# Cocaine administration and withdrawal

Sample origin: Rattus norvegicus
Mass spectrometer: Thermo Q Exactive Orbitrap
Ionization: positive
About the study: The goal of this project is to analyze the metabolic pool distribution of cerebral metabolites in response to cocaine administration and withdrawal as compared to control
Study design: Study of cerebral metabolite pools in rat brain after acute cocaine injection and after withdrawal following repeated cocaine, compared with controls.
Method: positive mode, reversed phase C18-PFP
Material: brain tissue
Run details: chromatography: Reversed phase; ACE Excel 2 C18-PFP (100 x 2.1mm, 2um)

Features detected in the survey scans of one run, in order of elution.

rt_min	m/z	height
3.83	94.2	2.7e4
3.83	188.1	4.0e4
3.83	769.4	2.4e4
3.84	334.2	1.0e5
3.84	716.8	3.6e4
3.84	724.9	3.4e4
3.84	496.1	2.9e4
3.85	352.1	1.0e5
3.85	627.1	7.5e4
3.85	620.8	7.2e4
3.85	619.9	6.9e4
3.85	850.3	6.6e4
3.85	628.3	6.4e4
3.85	412.3	5.9e4
3.85	482.2	5.2e4
3.85	403.1	4.2e4
3.85	406.1	4.0e4
3.85	405.0	3.9e4
3.85	714.8	3.7e4
3.85	411.3	3.3e4
3.85	329.6	3.1e4
3.85	924.6	3.1e4
3.85	387.1	2.8e4
3.85	376.2	2.7e4
3.85	378.0	2.4e4
3.85	927.9	2.4e4
3.85	471.5	2.3e4
3.85	626.0	1.0e5
3.85	324.2	1.0e5
3.85	401.1	9.5e4
3.85	325.3	7.0e4
3.85	402.1	6.6e4
3.85	404.1	6.2e4
3.85	481.5	5.0e4
3.85	849.9	4.7e4
3.85	482.5	4.6e4
3.85	921.5	4.5e4
3.85	410.2	4.4e4
3.85	472.1	4.4e4
3.85	472.9	3.8e4
